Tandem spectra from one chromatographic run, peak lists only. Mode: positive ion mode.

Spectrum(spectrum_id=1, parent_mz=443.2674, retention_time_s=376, peak_list={343.168: 100, 126.093: 46, 168.104: 41, 344.172: 35, 180.104: 25, 108.081: 10, 166.088: 10, 325.153: 10, 150.093: 9, 293.188: 9, 266.157: 8, 164.071: 8, 331.165: 7, 303.173: 7, 240.058: 7, 287.143: 7, 407.220: 6, 227.153: 6})

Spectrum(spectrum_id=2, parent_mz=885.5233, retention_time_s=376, peak_list={885.524: 100, 883.506: 34, 343.170: 28, 468.255: 27, 591.325: 26, 760.439: 25, 593.339: 20, 761.439: 13, 594.342: 12, 758.423: 11, 466.240: 11, 180.104: 9, 759.427: 9, 469.256: 8, 592.327: 8, 344.174: 6, 456.258: 5, 303.171: 5})

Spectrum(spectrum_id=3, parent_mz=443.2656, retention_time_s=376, peak_list={343.170: 100, 126.093: 39, 168.104: 25, 180.105: 25, 344.173: 18, 108.081: 11, 150.093: 10, 345.175: 10, 181.102: 8, 301.160: 8, 287.144: 7, 164.071: 7, 406.217: 7, 259.150: 7, 283.147: 7, 166.087: 7, 127.097: 6, 208.109: 6})

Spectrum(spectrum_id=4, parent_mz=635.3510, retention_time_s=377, peak_list={331.166: 100, 202.086: 38, 180.103: 33, 332.170: 22, 635.351: 16, 327.171: 15, 148.076: 13, 315.173: 11, 204.066: 10, 284.186: 6, 329.150: 6, 168.100: 6, 181.107: 5, 328.176: 5, 206.082: 5, 344.176: 5, 347.132: 5, 229.137: 4})

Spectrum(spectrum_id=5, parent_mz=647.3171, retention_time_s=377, peak_list={450.207: 100, 337.123: 76, 615.290: 67, 166.088: 53, 204.067: 50, 462.207: 49, 490.206: 43, 180.103: 42, 492.219: 41, 325.121: 39, 285.126: 33, 491.209: 28, 432.199: 28, 451.210: 27, 297.126: 26, 339.137: 26, 327.138: 25, 616.293: 23})

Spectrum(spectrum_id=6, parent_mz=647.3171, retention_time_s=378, peak_list={615.292: 100, 450.208: 94, 337.124: 91, 166.088: 74, 490.204: 64, 180.103: 44, 492.222: 44, 325.121: 42, 204.068: 40, 462.211: 40, 491.209: 36, 285.125: 33, 148.076: 32, 327.139: 32, 339.139: 31, 616.294: 31, 432.199: 30, 323.111: 29})

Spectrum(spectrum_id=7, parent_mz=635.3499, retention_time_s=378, peak_list={331.167: 100, 202.087: 53, 180.102: 27, 332.169: 23, 635.351: 21, 327.171: 18, 148.075: 11, 206.080: 11, 204.065: 11, 315.171: 11, 168.105: 10, 328.179: 8, 343.168: 8, 202.116: 7, 344.173: 6, 166.091: 6, 333.169: 6, 329.156: 6})

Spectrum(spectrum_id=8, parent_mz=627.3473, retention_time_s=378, peak_list={180.103: 100, 502.256: 22, 343.169: 22, 166.088: 20, 468.257: 19, 168.101: 16, 329.150: 15, 377.177: 15, 184.099: 15, 126.094: 15, 287.142: 14, 359.167: 14, 486.270: 14, 181.109: 14, 305.188: 14, 291.166: 14, 301.159: 13, 345.186: 13})

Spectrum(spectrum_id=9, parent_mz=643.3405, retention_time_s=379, peak_list={180.103: 100, 166.088: 36, 486.259: 33, 275.179: 24, 168.105: 24, 303.175: 21, 150.090: 20, 361.180: 19, 301.161: 19, 615.282: 19, 643.341: 18, 181.110: 18, 287.139: 18, 307.135: 16, 320.180: 15, 432.208: 15, 347.162: 15, 337.120: 14})

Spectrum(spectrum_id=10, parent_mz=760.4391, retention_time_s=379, peak_list={343.169: 100, 468.255: 29, 344.173: 22, 760.432: 22, 180.103: 17, 456.259: 8, 469.259: 8, 758.427: 5, 299.143: 5, 470.258: 4, 175.147: 4, 298.111: 4, 593.348: 4, 345.177: 4, 466.241: 4, 607.315: 3, 468.361: 3})

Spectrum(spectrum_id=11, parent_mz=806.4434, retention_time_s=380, peak_list={806.443: 100, 180.105: 39, 129.106: 24, 681.360: 23, 595.351: 20, 470.270: 19, 136.077: 15, 303.172: 13, 596.364: 13, 345.186: 13, 593.346: 13, 181.102: 12, 261.155: 12, 346.186: 11, 293.185: 10, 164.068: 10, 516.238: 9, 168.107: 9})

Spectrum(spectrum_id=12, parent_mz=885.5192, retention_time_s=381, peak_list={885.519: 100, 468.255: 57, 593.338: 50, 760.434: 26, 594.342: 22, 343.168: 22, 469.256: 19, 180.103: 14, 761.437: 12, 456.253: 12, 581.339: 10, 883.503: 8, 595.344: 5, 344.170: 5, 582.339: 5, 591.320: 4, 762.443: 3, 470.260: 3})

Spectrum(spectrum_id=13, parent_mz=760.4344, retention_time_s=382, peak_list={343.168: 100, 468.253: 31, 760.433: 30, 344.170: 21, 758.420: 11, 469.257: 10, 180.103: 6, 470.265: 4, 456.250: 4, 345.175: 4})

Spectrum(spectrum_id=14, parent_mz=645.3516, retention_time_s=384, peak_list={180.103: 100, 500.225: 44, 375.141: 31, 181.106: 22, 275.177: 20, 501.227: 19, 303.173: 16, 643.318: 15, 126.091: 12, 376.140: 11, 335.146: 11, 210.112: 10, 305.185: 10, 150.094: 10, 168.103: 8, 210.059: 8, 502.231: 7, 276.177: 7})

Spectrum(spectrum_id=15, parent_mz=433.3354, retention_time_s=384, peak_list={433.335: 100, 397.315: 50, 109.102: 43, 201.164: 42, 133.105: 40, 273.219: 37, 180.102: 35, 147.117: 34, 197.133: 33, 175.111: 33, 145.102: 31, 107.088: 30, 173.131: 27, 269.195: 27, 168.104: 27, 271.203: 25, 414.331: 25, 127.110: 24})

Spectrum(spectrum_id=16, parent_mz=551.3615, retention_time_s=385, peak_list={426.275: 100, 301.191: 93, 300.183: 88, 551.364: 88, 180.104: 85, 549.351: 64, 427.279: 56, 299.176: 47, 168.102: 38, 126.093: 35, 549.407: 32, 424.256: 28, 301.153: 27, 287.138: 26, 316.177: 22, 172.118: 22, 291.181: 21, 136.080: 21})

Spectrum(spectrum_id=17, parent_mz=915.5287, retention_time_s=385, peak_list={883.502: 100, 180.101: 59, 593.336: 51, 468.246: 46, 590.306: 35, 591.319: 31, 595.347: 30, 129.103: 29, 181.110: 28, 464.226: 28, 589.301: 28, 168.099: 25, 758.415: 25, 884.506: 25, 594.336: 23, 360.199: 22, 466.237: 21, 469.263: 20})

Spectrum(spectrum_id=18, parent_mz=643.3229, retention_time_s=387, peak_list={180.103: 100, 500.227: 36, 303.170: 32, 275.178: 19, 181.107: 19, 375.138: 16, 210.115: 13, 126.096: 12, 501.226: 12, 484.248: 10, 305.181: 10, 435.219: 10, 304.171: 9, 335.147: 9, 347.165: 8, 310.136: 8, 436.224: 8, 293.186: 7})

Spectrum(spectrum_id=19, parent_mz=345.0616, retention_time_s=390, peak_list={330.038: 100, 345.062: 52, 150.092: 47, 224.060: 24, 331.044: 22, 206.054: 14, 162.090: 11, 268.134: 11, 161.145: 11, 331.141: 11, 204.112: 11, 279.196: 10, 108.084: 9, 272.074: 9, 209.100: 9, 313.122: 9, 332.154: 9, 242.071: 8})

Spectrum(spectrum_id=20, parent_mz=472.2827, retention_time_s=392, peak_list={180.103: 100, 299.138: 19, 269.124: 17, 181.106: 13, 263.080: 10, 154.060: 9, 345.178: 9, 121.098: 9, 109.102: 8, 126.092: 7, 281.092: 7, 287.147: 7, 194.116: 6, 264.083: 6, 163.152: 6, 251.115: 5, 303.174: 5, 178.088: 5})

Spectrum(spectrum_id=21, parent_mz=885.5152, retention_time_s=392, peak_list={593.335: 100, 594.338: 48, 885.515: 24, 468.250: 23, 301.156: 19, 343.165: 17, 595.340: 11, 760.430: 11, 180.102: 9, 469.254: 6, 289.155: 5, 761.434: 5, 344.170: 5, 305.184: 4})

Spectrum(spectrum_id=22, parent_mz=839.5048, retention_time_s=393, peak_list={839.507: 100, 547.328: 97, 422.247: 49, 548.334: 38, 423.251: 35, 590.348: 33, 180.102: 32, 715.429: 30, 714.426: 24, 545.313: 22, 589.337: 18, 298.166: 18, 595.350: 17, 194.118: 16, 297.163: 13, 837.486: 13, 233.168: 12, 319.210: 12})

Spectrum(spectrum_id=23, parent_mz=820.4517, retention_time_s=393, peak_list={820.452: 100, 180.101: 13, 695.361: 8, 403.186: 7, 359.199: 5, 129.103: 5, 596.357: 5, 293.186: 5, 136.074: 5, 595.344: 4, 468.253: 4, 818.426: 4, 275.180: 4, 303.165: 4, 173.126: 4, 251.110: 4, 194.122: 4, 181.103: 3})

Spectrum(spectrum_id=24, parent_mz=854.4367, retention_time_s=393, peak_list={854.433: 100, 180.100: 40, 316.196: 21, 595.348: 16, 729.355: 15, 343.167: 15, 129.100: 13, 393.181: 13, 136.074: 12, 730.355: 12, 589.304: 11, 305.177: 11, 153.105: 11, 420.211: 10, 192.110: 10, 319.197: 10, 168.065: 10, 438.167: 9})

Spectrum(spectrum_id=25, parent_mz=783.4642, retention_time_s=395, peak_list={316.201: 100, 349.175: 63, 491.284: 43, 360.191: 38, 180.102: 31, 317.204: 30, 350.182: 25, 334.212: 23, 595.347: 16, 361.194: 15, 235.101: 12, 305.189: 12, 332.195: 11, 136.075: 11, 191.119: 11, 335.210: 11, 470.266: 10, 366.195: 9})

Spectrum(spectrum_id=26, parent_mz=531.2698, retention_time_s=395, peak_list={239.090: 100, 168.101: 62, 193.086: 37, 179.070: 35, 293.184: 26, 240.093: 22, 472.341: 17, 221.079: 13, 473.343: 11, 169.104: 10, 315.234: 10, 180.071: 10, 236.147: 10, 297.222: 8, 150.090: 7, 425.305: 7, 194.086: 6, 454.328: 6})

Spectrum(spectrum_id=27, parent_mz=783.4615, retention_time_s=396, peak_list={316.201: 100, 349.174: 83, 360.191: 71, 491.280: 53, 180.101: 33, 350.179: 25, 317.205: 22, 334.212: 22, 595.346: 17, 492.286: 16, 332.195: 15, 335.213: 15, 168.100: 12, 366.204: 12, 235.106: 11, 207.112: 11, 191.118: 11, 361.196: 10})

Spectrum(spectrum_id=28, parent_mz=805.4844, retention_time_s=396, peak_list={513.306: 100, 180.101: 98, 305.184: 61, 209.127: 37, 514.309: 30, 148.111: 25, 388.222: 20, 181.102: 16, 501.306: 15, 306.189: 12, 502.310: 8, 149.115: 8, 210.132: 8, 293.182: 8, 595.349: 6, 515.311: 6, 126.091: 5, 165.137: 5})

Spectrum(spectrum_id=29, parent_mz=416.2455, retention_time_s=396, peak_list={230.120: 100, 242.120: 57, 288.123: 41, 184.114: 41, 224.111: 25, 231.121: 22, 187.078: 18, 132.010: 15, 232.109: 13, 289.127: 12, 158.100: 12, 150.125: 11, 169.102: 11, 180.100: 10, 223.133: 9, 198.090: 9, 114.038: 9, 326.152: 8})

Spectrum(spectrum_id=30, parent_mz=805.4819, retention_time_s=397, peak_list={180.101: 100, 513.306: 86, 305.184: 40, 209.126: 25, 148.111: 25, 514.308: 24, 388.219: 24, 501.304: 21, 181.103: 14, 293.186: 10, 515.319: 8, 192.103: 8, 306.189: 8, 165.136: 8, 502.306: 7, 129.099: 5, 210.130: 4, 389.224: 4})

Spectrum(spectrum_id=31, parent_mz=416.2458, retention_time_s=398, peak_list={230.120: 100, 184.115: 42, 231.125: 22, 242.120: 18, 107.087: 11, 132.007: 10, 187.078: 10, 168.102: 10, 130.067: 8, 169.099: 8, 150.098: 8, 157.099: 8, 232.117: 8, 134.055: 7, 187.144: 7, 243.124: 7, 161.094: 7, 162.052: 7})

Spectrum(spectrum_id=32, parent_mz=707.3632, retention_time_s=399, peak_list={707.363: 100, 582.278: 35, 457.195: 16, 290.102: 13, 583.283: 12, 439.185: 11, 595.348: 11, 564.266: 8, 470.261: 7, 522.257: 6, 291.102: 6, 458.197: 5, 565.276: 5, 397.175: 5, 689.346: 5, 421.174: 5, 584.288: 5, 180.100: 4})

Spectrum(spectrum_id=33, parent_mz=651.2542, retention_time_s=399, peak_list={359.075: 100, 360.081: 23, 180.100: 12, 315.169: 11, 649.299: 7, 524.160: 7, 168.101: 7, 181.104: 4, 344.056: 4, 359.141: 4, 361.085: 4, 293.184: 3, 327.157: 3, 466.232: 3, 192.035: 3, 470.214: 3, 194.117: 3})

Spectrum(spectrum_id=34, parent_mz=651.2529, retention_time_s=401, peak_list={359.072: 100, 180.101: 54, 360.077: 21, 126.090: 13, 234.109: 13, 524.148: 11, 525.137: 11, 359.159: 11, 129.102: 10, 470.266: 10, 301.115: 10, 451.200: 10, 181.108: 10, 649.271: 9, 167.089: 9, 168.099: 9, 345.176: 8, 315.160: 8})

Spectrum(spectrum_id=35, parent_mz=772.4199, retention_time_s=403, peak_list={772.424: 100, 180.099: 65, 647.335: 41, 648.343: 23, 136.076: 23, 482.229: 21, 126.090: 21, 596.348: 21, 301.134: 20, 345.178: 19, 595.333: 18, 166.085: 18, 465.220: 18, 120.082: 18, 328.119: 17, 209.094: 17, 300.139: 17, 354.118: 17})

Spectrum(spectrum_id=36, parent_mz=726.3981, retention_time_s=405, peak_list={180.098: 100, 309.142: 82, 468.246: 33, 470.256: 32, 310.144: 30, 168.100: 25, 596.340: 24, 595.343: 23, 206.073: 22, 166.085: 21, 435.217: 19, 432.253: 17, 345.177: 17, 422.231: 16, 420.226: 16, 210.113: 15, 469.255: 14, 306.121: 14})

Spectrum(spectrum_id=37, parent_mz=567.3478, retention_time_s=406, peak_list={180.099: 100, 181.102: 16, 565.346: 12, 168.102: 11, 293.181: 9, 303.163: 9, 150.093: 8, 166.081: 7, 259.181: 7, 289.146: 7, 440.252: 7, 107.048: 7, 235.146: 7, 305.188: 7, 468.341: 7, 109.104: 6, 297.121: 6, 345.174: 6})

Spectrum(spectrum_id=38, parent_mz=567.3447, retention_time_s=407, peak_list={180.099: 100, 181.098: 13, 126.089: 12, 168.093: 10, 305.182: 9, 229.119: 9, 145.101: 8, 565.306: 8, 167.086: 8, 565.339: 8, 275.168: 8, 161.134: 8, 375.129: 8, 469.261: 7, 425.215: 7, 189.159: 7, 369.187: 6, 289.165: 6})

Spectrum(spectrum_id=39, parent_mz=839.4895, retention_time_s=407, peak_list={839.494: 100, 180.100: 45, 715.427: 30, 303.166: 28, 837.484: 26, 547.326: 23, 120.077: 21, 423.243: 20, 110.070: 19, 714.399: 19, 716.432: 18, 245.130: 18, 390.226: 18, 589.320: 17, 166.087: 17, 422.232: 17, 417.208: 16, 583.243: 16})

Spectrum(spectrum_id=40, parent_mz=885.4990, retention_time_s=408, peak_list={593.324: 100, 594.328: 52, 468.242: 47, 343.156: 43, 885.494: 35, 180.099: 29, 305.188: 26, 595.330: 24, 129.102: 24, 617.323: 23, 289.144: 19, 301.151: 19, 360.190: 17, 591.305: 16, 227.101: 16, 592.311: 16, 883.493: 15, 581.771: 15})

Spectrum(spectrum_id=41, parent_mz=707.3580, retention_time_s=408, peak_list={707.353: 100, 180.099: 94, 417.189: 47, 582.267: 46, 290.096: 44, 181.100: 40, 293.177: 37, 292.115: 35, 595.333: 33, 187.101: 33, 343.156: 31, 288.137: 30, 415.225: 30, 136.076: 29, 457.194: 29, 290.142: 28, 470.260: 28, 580.249: 28})

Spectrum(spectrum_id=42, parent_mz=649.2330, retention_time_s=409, peak_list={524.146: 100, 359.070: 38, 525.151: 32, 180.099: 19, 649.226: 11, 526.152: 10, 360.073: 9, 303.157: 9, 216.094: 8, 126.089: 6, 523.142: 6, 168.101: 6, 299.137: 6, 120.074: 6, 436.093: 5, 129.097: 5, 210.106: 5, 377.143: 5})

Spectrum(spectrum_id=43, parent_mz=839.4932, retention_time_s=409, peak_list={839.490: 100, 180.098: 72, 129.099: 41, 181.103: 41, 547.324: 41, 715.428: 34, 423.244: 33, 136.074: 32, 303.165: 31, 595.344: 26, 543.307: 26, 375.180: 25, 714.408: 25, 120.078: 25, 545.272: 25, 716.414: 25, 422.233: 24, 159.089: 24})

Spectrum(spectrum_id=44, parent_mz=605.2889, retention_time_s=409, peak_list={180.101: 100, 168.098: 76, 287.136: 61, 293.180: 57, 269.125: 46, 271.101: 42, 275.168: 36, 484.238: 35, 150.087: 35, 301.147: 32, 276.178: 28, 270.108: 28, 166.083: 24, 299.134: 24, 108.081: 23, 303.177: 22, 347.154: 21, 273.152: 20})

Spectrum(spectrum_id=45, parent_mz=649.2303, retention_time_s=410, peak_list={524.147: 100, 525.153: 44, 359.072: 25, 649.237: 14, 180.097: 10, 526.150: 9, 360.075: 6, 168.099: 5, 524.255: 4, 289.147: 4, 126.089: 4, 220.090: 4, 395.124: 3, 509.120: 3, 238.099: 3, 313.099: 3, 372.217: 3, 361.066: 3})

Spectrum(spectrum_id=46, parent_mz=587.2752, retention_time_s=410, peak_list={299.133: 100, 587.281: 89, 180.098: 76, 255.148: 49, 297.118: 49, 301.151: 48, 343.123: 48, 108.080: 34, 126.090: 30, 124.072: 27, 202.079: 27, 298.162: 26, 462.205: 26, 359.185: 24, 464.207: 24, 256.145: 23, 314.136: 22, 181.100: 21})

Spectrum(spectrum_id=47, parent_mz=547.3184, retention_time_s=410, peak_list={422.236: 100, 255.143: 34, 423.241: 30, 547.319: 23, 300.178: 11, 424.243: 9, 256.149: 8, 168.095: 5, 362.216: 4, 180.097: 4, 419.210: 4, 126.088: 3, 303.167: 3})

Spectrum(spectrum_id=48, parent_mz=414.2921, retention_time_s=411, peak_list={230.117: 100, 184.111: 58, 161.128: 22, 147.112: 16, 196.076: 16, 242.120: 15, 157.101: 15, 168.102: 14, 399.339: 12, 214.079: 11, 273.211: 11, 118.086: 10, 398.332: 10, 180.098: 10, 135.075: 9, 231.130: 9, 288.121: 9, 246.116: 9})

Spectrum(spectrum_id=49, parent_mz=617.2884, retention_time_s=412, peak_list={180.099: 100, 299.134: 64, 168.100: 46, 271.137: 43, 166.083: 35, 181.100: 32, 430.205: 31, 265.128: 27, 293.181: 25, 313.149: 23, 126.088: 22, 462.212: 21, 202.083: 20, 275.168: 20, 120.081: 20, 285.153: 20, 159.089: 20, 311.136: 20})

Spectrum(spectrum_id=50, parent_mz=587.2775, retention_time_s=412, peak_list={299.136: 100, 587.281: 55, 180.099: 47, 297.115: 39, 301.151: 39, 463.198: 26, 327.167: 23, 300.141: 23, 464.209: 23, 255.143: 21, 585.284: 20, 584.259: 19, 164.120: 19, 126.091: 18, 293.185: 18, 285.115: 17, 569.289: 17, 346.146: 17})

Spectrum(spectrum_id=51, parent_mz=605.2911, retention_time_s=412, peak_list={478.228: 100, 180.099: 55, 311.133: 37, 479.232: 33, 168.100: 31, 312.137: 29, 595.340: 28, 603.308: 25, 289.149: 25, 287.130: 23, 301.151: 21, 148.071: 21, 229.128: 21, 344.172: 19, 257.162: 19, 480.114: 19, 285.120: 19, 166.082: 18})

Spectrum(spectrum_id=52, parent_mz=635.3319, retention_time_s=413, peak_list={202.081: 100, 510.134: 93, 180.099: 83, 315.165: 81, 327.162: 51, 617.326: 39, 162.108: 38, 343.155: 37, 511.134: 37, 168.100: 37, 323.164: 33, 633.293: 33, 313.149: 33, 318.181: 28, 480.252: 28, 328.174: 28, 148.072: 27, 281.116: 27})

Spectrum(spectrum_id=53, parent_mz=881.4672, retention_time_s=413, peak_list={464.212: 100, 589.294: 63, 465.213: 47, 881.466: 43, 590.306: 33, 593.325: 22, 468.236: 17, 301.149: 15, 180.101: 14, 595.341: 13, 464.149: 13, 757.383: 12, 756.384: 12, 591.305: 10, 466.220: 9, 594.320: 9, 110.072: 9, 581.317: 9})

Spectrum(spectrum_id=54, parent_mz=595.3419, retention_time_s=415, peak_list={180.100: 100, 470.258: 45, 303.165: 31, 345.175: 29, 595.341: 27, 471.264: 13, 181.103: 11, 346.177: 6, 304.168: 5, 305.180: 5, 126.090: 5, 301.149: 4, 168.101: 3, 472.262: 3, 178.084: 3, 134.095: 3})

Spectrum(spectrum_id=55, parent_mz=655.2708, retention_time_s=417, peak_list={655.270: 100, 180.100: 6, 596.258: 3, 166.084: 3, 293.182: 2, 597.276: 2, 319.207: 1, 301.149: 1, 238.102: 1, 582.240: 1, 523.231: 1, 590.243: 1, 470.282: 1, 129.099: 1, 289.151: 1, 447.211: 1, 228.129: 1, 305.189: 1})

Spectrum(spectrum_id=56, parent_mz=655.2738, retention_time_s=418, peak_list={655.273: 100, 180.103: 15, 238.108: 6, 344.170: 5, 126.091: 5, 470.266: 5, 267.111: 4, 129.102: 4, 194.117: 4, 210.111: 4, 168.102: 4, 108.080: 4, 315.177: 4, 331.164: 4, 181.106: 4, 360.086: 4, 280.154: 4, 303.165: 4})

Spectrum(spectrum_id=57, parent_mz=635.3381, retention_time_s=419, peak_list={299.136: 100, 180.101: 73, 315.162: 60, 327.167: 60, 617.333: 43, 326.158: 43, 633.253: 43, 301.159: 40, 427.143: 39, 313.146: 38, 293.185: 34, 222.113: 33, 202.084: 32, 510.135: 31, 331.168: 30, 399.158: 29, 148.074: 27, 618.327: 26})

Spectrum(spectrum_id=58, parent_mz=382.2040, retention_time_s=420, peak_list={132.012: 100, 336.195: 79, 308.169: 41, 382.209: 30, 105.068: 30, 187.145: 28, 160.041: 27, 133.101: 21, 262.164: 21, 119.086: 20, 204.172: 19, 137.040: 19, 159.115: 16, 194.095: 16, 131.013: 15, 117.070: 15, 111.024: 14, 212.073: 14})

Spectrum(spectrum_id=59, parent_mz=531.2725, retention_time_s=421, peak_list={239.091: 100, 168.101: 52, 179.068: 46, 193.086: 36, 293.186: 28, 240.093: 21, 221.081: 15, 294.191: 8, 169.104: 8, 108.080: 8, 275.176: 7, 126.090: 7, 529.359: 6, 135.118: 5, 180.068: 5, 181.081: 4, 194.122: 4, 194.091: 4})

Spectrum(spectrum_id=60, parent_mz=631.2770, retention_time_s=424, peak_list={462.201: 100, 285.160: 86, 463.206: 66, 311.138: 61, 283.109: 47, 297.125: 43, 279.110: 33, 126.092: 32, 180.103: 31, 164.072: 29, 284.112: 28, 444.193: 25, 166.086: 23, 286.166: 22, 347.153: 21, 335.163: 21, 358.156: 21, 299.140: 18})

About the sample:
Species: Homo sapiens
Acquired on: maXis
Study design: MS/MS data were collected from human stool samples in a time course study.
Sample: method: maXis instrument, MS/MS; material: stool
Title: Human Stool Study from Human Stool
Tags: Human, Time Course, Stool
